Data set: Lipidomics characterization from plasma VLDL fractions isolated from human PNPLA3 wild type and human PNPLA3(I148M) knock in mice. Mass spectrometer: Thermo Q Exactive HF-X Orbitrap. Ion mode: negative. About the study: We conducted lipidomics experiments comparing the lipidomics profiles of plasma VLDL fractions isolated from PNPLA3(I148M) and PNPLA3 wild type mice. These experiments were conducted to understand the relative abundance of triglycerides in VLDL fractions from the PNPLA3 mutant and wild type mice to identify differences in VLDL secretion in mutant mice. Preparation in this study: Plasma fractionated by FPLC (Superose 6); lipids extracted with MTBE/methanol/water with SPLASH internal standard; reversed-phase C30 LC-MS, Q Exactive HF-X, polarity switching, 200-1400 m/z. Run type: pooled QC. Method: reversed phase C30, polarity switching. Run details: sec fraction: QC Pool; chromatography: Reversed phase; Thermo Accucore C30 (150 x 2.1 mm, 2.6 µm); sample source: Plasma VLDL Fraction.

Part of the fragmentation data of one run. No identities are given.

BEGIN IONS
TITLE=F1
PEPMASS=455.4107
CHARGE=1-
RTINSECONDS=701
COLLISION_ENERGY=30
455.411 100
210.967 15
85.029 11
372.768 8
288.963 8
185.155 8
56.004 7
70.887 7
END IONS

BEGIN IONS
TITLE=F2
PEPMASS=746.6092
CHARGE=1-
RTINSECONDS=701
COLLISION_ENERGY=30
61.987 100
283.245 5
261.872 4
563.348 4
67.015 4
246.886 4
169.880 3
166.139 3
144.995 3
100.013 3
END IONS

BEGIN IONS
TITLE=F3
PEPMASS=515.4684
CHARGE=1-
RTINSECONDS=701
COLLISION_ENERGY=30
461.420 100
61.999 92
430.731 83
122.086 82
382.127 81
174.900 80
425.121 79
END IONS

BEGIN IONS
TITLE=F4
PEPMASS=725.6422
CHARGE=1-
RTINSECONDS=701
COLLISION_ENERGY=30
472.712 100
247.025 99
261.149 98
509.153 97
84.866 94
287.919 93
164.870 88
73.010 88
END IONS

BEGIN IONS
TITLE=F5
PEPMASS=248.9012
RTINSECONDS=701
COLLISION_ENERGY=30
248.973 100
248.943 1
249.004 1
248.997 1
249.041 1
END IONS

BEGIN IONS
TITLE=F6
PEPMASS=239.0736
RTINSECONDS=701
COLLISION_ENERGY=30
223.028 100
195.138 7
91.021 5
239.075 3
224.029 2
93.017 2
69.033 2
82.055 1
55.050 1
END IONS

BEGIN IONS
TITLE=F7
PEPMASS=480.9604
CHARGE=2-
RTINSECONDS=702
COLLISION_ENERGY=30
214.856 100
451.452 85
409.311 80
214.868 66
194.513 36
120.742 36
549.227 35
205.663 33
521.319 33
111.438 33
165.098 32
89.858 32
209.283 31
71.687 31
302.593 31
626.516 31
619.624 30
68.852 30
END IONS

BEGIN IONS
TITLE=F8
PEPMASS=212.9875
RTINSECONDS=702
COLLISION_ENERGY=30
128.009 100
168.989 49
118.923 13
112.985 12
107.018 5
89.005 5
152.986 5
210.105 5
68.995 4
162.143 4
97.907 4
166.993 4
159.959 4
205.788 4
82.037 4
END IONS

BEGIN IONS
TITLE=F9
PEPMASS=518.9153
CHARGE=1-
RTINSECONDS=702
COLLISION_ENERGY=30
438.122 100
250.171 100
400.711 92
494.479 89
496.089 88
74.066 83
307.845 79
END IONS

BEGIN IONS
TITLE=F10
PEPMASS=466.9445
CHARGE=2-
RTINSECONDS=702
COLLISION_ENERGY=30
423.421 100
302.595 72
87.044 39
437.436 39
700.265 23
419.915 15
169.127 14
331.563 14
687.559 13
81.102 13
267.074 13
532.338 13
121.909 12
103.179 12
114.093 12
330.252 12
80.517 12
200.640 11
END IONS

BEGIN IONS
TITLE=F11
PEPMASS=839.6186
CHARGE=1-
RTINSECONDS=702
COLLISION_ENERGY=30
115.920 100
158.975 89
100.933 71
142.931 15
462.249 15
169.100 14
186.006 13
367.341 13
143.973 13
63.034 12
403.073 12
258.238 12
END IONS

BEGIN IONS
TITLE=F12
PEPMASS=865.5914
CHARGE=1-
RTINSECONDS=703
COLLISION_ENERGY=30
112.985 100
699.793 10
213.931 8
181.951 8
223.851 7
72.007 7
159.036 7
END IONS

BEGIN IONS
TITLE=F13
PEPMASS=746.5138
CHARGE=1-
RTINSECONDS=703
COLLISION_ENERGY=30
61.987 100
283.243 11
327.233 8
436.282 6
658.946 5
305.013 4
345.351 4
405.118 4
360.738 4
231.842 4
136.844 3
END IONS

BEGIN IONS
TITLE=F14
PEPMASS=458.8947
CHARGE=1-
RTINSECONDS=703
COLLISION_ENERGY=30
398.105 100
383.971 97
339.046 96
440.154 95
230.124 94
142.180 89
367.863 89
END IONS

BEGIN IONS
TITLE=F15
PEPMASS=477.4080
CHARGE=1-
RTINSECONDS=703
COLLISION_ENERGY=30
61.999 100
443.322 96
162.831 96
111.873 94
205.193 87
99.980 85
66.962 83
END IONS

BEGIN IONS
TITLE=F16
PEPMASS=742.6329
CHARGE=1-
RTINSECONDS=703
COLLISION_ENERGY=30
279.233 100
255.233 37
61.987 9
168.042 4
224.069 3
280.237 1
END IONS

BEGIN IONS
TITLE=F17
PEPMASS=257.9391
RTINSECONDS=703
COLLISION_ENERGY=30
257.939 100
128.009 4
170.954 2
218.767 2
61.061 2
53.967 2
END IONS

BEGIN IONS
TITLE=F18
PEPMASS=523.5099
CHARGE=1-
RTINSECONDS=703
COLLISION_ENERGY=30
213.080 100
523.509 79
59.013 53
61.987 24
213.069 21
313.335 16
322.905 16
292.109 15
96.972 13
END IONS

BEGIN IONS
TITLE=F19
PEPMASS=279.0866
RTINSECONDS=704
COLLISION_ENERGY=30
128.009 100
232.925 11
215.114 9
213.059 9
243.110 9
213.079 7
64.090 6
82.885 6
118.931 5
131.908 5
131.999 5
END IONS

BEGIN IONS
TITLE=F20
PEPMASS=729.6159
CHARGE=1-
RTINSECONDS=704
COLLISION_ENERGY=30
700.440 100
279.792 56
62.011 51
74.888 48
END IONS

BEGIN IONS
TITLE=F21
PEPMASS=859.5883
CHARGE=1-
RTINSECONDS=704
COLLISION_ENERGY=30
115.920 100
158.975 86
100.933 78
210.229 58
210.241 16
373.144 5
493.680 5
470.195 5
837.953 5
67.098 5
93.016 5
355.140 5
103.117 5
312.300 4
332.874 4
312.078 4
END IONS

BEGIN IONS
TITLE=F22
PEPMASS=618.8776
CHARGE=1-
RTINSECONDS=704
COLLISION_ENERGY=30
210.244 100
210.231 29
280.830 10
518.047 9
149.187 8
360.335 8
302.362 8
402.673 8
262.985 8
147.056 7
64.068 7
END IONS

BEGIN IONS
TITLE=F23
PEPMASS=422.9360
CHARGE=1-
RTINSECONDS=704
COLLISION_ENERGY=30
211.222 100
211.246 78
106.943 69
54.896 56
162.082 54
211.194 53
140.912 49
END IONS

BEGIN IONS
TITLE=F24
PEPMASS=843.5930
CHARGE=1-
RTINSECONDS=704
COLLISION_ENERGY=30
115.920 100
100.933 86
158.975 84
284.227 8
385.786 8
298.306 8
271.317 8
259.728 7
149.186 7
250.887 7
276.989 7
110.002 7
END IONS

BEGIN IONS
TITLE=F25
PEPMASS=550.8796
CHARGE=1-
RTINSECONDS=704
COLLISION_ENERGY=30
112.984 100
255.125 96
302.821 94
215.924 93
413.919 89
66.045 86
94.983 82
383.177 82
265.109 82
END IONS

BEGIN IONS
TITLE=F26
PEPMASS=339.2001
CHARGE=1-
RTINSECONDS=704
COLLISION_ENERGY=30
339.200 100
211.728 19
211.715 12
302.607 8
302.589 6
243.544 4
54.492 4
161.345 4
249.001 4
56.715 3
229.592 3
71.322 3
121.548 3
75.495 3
END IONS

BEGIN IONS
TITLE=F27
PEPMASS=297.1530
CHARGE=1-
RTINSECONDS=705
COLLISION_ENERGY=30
297.153 100
281.016 6
264.985 4
149.009 3
232.925 3
261.288 2
217.749 2
289.918 2
57.949 1
127.939 1
END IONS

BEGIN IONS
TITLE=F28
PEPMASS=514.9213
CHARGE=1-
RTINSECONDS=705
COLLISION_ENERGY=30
210.791 100
510.102 10
107.934 8
497.604 8
245.303 8
278.102 8
130.998 8
51.953 7
247.275 7
END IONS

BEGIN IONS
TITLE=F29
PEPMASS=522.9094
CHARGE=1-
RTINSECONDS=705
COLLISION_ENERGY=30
210.202 100
210.214 14
413.842 7
59.013 7
168.906 7
88.978 6
195.950 6
END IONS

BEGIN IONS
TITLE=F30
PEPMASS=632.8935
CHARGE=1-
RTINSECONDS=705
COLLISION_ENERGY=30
210.204 100
210.185 81
210.208 80
246.260 47
281.316 38
581.958 37
210.251 36
93.013 33
456.102 33
105.100 32
END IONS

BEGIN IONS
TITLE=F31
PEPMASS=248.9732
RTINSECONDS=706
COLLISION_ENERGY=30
248.973 100
210.790 1
210.777 1
END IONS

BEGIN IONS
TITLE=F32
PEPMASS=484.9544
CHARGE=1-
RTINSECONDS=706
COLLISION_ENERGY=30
210.800 100
210.788 31
93.017 19
465.413 15
210.823 10
140.122 9
63.079 9
188.087 9
294.915 8
141.127 8
72.908 8
171.834 8
END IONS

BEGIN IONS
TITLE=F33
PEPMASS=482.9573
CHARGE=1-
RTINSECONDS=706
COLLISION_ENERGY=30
59.013 100
85.028 56
452.455 49
240.802 41
276.823 41
54.931 38
204.999 37
78.018 36
204.023 35
END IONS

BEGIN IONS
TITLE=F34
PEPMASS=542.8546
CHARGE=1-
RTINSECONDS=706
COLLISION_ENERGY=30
210.204 100
210.217 74
351.245 13
173.902 12
241.920 12
534.415 12
512.043 11
422.883 11
283.235 10
166.962 10
END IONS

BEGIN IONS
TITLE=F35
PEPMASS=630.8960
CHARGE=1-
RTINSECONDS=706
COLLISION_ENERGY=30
210.201 100
115.920 91
102.036 49
503.436 49
210.174 49
53.996 49
449.131 47
217.881 45
112.962 45
73.916 42
74.905 41
112.003 40
59.905 39
END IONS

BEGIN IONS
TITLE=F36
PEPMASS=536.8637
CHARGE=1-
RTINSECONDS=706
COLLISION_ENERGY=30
59.013 100
92.043 78
232.295 75
174.882 65
111.874 65
85.951 64
240.177 61
90.021 61
384.128 60
END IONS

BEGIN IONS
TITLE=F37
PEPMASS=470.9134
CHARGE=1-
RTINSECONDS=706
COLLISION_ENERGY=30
210.873 100
93.017 96
379.357 64
103.109 58
78.981 54
50.075 54
210.847 53
102.105 50
END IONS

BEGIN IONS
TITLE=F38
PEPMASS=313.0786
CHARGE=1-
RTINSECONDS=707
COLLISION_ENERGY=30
91.021 100
74.990 5
297.048 5
59.013 5
END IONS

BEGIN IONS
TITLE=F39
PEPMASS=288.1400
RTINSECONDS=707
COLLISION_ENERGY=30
245.085 100
94.291 22
230.096 21
142.571 21
262.269 20
64.242 20
66.431 20
51.638 19
69.504 19
134.183 18
102.386 16
97.177 16
END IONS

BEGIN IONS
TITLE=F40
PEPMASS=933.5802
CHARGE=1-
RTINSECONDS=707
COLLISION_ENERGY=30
112.985 100
717.171 9
125.864 9
227.220 8
867.395 8
422.017 8
406.303 7
525.341 7
290.765 7
689.010 7
580.731 7
128.988 6
END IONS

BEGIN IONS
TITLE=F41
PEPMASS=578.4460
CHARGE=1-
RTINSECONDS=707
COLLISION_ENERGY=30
249.778 100
240.279 92
507.442 91
518.347 84
67.933 81
END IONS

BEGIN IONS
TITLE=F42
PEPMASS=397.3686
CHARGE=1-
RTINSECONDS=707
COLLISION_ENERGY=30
397.369 100
59.013 76
305.676 11
284.884 11
355.278 11
92.868 10
106.990 9
64.953 9
114.979 9
128.831 9
58.938 9
56.054 9
END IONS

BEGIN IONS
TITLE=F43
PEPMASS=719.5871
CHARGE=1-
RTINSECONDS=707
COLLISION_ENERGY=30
61.987 100
544.559 48
162.160 47
632.107 47
450.924 45
315.816 44
193.813 43
54.061 39
END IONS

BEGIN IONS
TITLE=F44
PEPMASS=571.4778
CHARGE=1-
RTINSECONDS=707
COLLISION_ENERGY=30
224.279 100
362.144 94
426.766 87
400.945 86
378.343 83
95.018 81
467.839 81
64.090 78
55.892 75
END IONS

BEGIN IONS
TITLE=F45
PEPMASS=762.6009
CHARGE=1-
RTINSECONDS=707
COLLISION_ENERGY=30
61.987 100
699.267 5
390.117 4
521.921 4
282.007 4
268.856 4
224.169 4
322.066 3
89.906 3
252.908 3
375.851 3
137.882 3
END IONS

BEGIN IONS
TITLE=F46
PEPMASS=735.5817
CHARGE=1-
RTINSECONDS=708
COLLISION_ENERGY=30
264.278 100
699.049 91
162.156 86
684.095 81
628.281 80
107.976 77
107.958 75
303.247 73
64.071 67
140.835 67
END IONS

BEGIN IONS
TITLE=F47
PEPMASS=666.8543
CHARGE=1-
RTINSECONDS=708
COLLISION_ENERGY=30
115.920 100
100.933 98
158.975 46
56.957 38
334.364 38
566.650 36
369.715 35
470.494 34
106.863 34
END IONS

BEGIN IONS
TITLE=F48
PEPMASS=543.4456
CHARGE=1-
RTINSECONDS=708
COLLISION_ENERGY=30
210.620 100
210.633 54
302.607 26
114.251 12
104.598 12
101.164 12
60.422 11
386.614 11
52.097 11
130.172 11
94.153 11
END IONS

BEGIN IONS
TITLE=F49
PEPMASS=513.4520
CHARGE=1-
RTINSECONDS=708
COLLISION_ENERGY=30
513.452 100
93.017 32
91.021 28
64.090 28
237.217 25
472.981 23
425.932 22
177.876 21
54.011 20
END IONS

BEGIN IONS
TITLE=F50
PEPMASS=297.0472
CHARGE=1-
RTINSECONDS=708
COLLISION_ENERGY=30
297.047 100
281.016 30
264.985 18
149.009 13
59.009 11
51.984 10
77.930 9
END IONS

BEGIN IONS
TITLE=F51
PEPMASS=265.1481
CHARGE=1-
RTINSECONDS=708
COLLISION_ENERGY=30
265.148 100
96.959 12
179.032 6
80.079 6
124.931 4
50.048 4
62.080 4
53.038 4
END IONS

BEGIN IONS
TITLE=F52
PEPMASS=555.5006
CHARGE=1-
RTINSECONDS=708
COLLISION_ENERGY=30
555.498 100
93.017 39
255.315 11
465.259 11
535.451 11
535.498 10
252.184 10
END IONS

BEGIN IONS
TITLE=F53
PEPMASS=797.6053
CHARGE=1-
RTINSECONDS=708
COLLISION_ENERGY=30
288.293 100
241.217 38
168.042 3
466.293 3
224.069 2
287.286 1
END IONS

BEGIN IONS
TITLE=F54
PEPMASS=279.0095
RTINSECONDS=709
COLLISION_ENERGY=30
128.009 100
232.924 13
243.109 8
262.226 6
215.114 6
74.058 6
267.157 5
77.895 5
222.930 5
91.947 5
END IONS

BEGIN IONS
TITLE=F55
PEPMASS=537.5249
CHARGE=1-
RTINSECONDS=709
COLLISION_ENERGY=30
59.013 100
537.526 47
507.514 39
361.808 31
162.152 31
91.021 31
249.019 28
61.993 28
241.844 25
335.332 24
368.251 24
408.165 23
516.779 23
452.496 23
150.971 23
315.268 22
59.090 20
END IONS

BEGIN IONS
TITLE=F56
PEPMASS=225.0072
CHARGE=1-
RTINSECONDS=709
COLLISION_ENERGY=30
225.007 100
208.976 11
81.914 3
END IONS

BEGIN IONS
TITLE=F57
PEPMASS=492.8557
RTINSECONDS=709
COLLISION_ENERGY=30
344.873 100
217.082 93
220.907 93
98.083 87
END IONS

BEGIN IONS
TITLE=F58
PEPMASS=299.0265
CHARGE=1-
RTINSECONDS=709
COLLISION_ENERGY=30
299.027 100
282.996 72
91.035 10
92.992 9
191.078 9
END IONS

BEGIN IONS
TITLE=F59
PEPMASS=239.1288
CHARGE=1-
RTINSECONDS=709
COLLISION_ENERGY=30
223.028 100
91.021 5
195.139 5
224.027 1
154.062 1
93.017 1
END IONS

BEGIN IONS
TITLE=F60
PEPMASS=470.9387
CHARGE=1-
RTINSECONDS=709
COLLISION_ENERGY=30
210.893 100
210.880 86
93.017 24
382.136 15
162.806 15
408.892 14
99.938 14
END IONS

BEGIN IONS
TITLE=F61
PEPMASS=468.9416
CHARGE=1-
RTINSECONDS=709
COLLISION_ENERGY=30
210.774 100
210.762 26
461.897 11
424.423 11
232.933 11
228.095 10
328.241 10
311.254 9
325.760 9
59.013 9
53.006 8
END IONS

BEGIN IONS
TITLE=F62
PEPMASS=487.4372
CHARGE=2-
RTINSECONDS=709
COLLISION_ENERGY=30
211.132 100
302.593 22
389.614 14
694.684 12
365.457 11
168.814 11
156.053 11
155.175 10
333.037 10
76.539 10
146.923 10
274.424 10
109.320 10
75.188 10
80.657 10
98.792 9
72.362 9
72.407 9
END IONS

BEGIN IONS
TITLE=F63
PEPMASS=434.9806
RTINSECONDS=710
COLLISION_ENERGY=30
211.115 100
211.128 31
250.149 13
404.095 13
80.991 12
162.139 11
273.185 11
223.100 11
END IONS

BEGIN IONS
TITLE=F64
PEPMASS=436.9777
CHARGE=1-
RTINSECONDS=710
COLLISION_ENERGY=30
380.894 100
135.032 88
211.100 81
128.009 80
189.880 79
302.983 77
211.120 74
53.997 73
222.153 70
131.153 69
END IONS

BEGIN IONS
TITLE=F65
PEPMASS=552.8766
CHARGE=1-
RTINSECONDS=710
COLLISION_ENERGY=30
179.180 100
134.059 94
261.021 94
277.308 92
END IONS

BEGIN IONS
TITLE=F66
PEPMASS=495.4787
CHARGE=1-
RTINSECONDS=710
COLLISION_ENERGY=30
59.013 100
495.478 94
465.467 43
451.452 32
225.858 13
454.887 11
417.988 11
147.823 11
337.066 10
87.044 10
81.072 10
END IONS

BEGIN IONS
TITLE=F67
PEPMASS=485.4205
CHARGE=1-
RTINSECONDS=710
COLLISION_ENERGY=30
485.419 100
93.016 44
71.960 17
388.827 17
55.945 15
479.797 15
135.020 14
256.075 13
254.231 13
65.029 13
END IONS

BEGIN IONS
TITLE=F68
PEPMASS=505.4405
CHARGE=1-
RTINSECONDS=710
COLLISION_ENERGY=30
71.101 100
335.070 99
149.180 89
169.919 88
143.967 87
109.991 85
140.009 84
68.887 80
END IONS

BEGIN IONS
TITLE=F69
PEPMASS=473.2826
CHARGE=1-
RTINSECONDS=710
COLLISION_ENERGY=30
473.282 100
256.023 3
59.893 2
100.864 2
202.937 2
END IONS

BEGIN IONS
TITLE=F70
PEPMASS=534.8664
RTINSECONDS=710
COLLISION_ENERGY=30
388.015 100
332.873 88
178.000 79
320.194 77
127.979 77
332.702 74
204.245 71
51.984 71
END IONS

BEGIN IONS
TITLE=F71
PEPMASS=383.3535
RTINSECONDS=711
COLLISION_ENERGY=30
383.353 100
284.252 19
145.010 17
144.038 16
61.071 16
154.999 15
58.999 14
155.009 14
END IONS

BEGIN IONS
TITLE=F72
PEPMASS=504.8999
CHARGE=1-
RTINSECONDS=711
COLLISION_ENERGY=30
210.807 100
297.782 8
225.095 8
62.975 8
103.026 7
190.017 7
107.052 7
END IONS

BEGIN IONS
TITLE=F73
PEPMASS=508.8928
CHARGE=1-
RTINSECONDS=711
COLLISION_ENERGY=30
59.013 100
162.123 35
229.117 33
116.116 31
END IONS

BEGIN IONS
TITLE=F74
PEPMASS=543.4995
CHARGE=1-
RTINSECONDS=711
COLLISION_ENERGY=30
214.228 100
412.274 20
250.222 19
228.878 18
200.810 17
END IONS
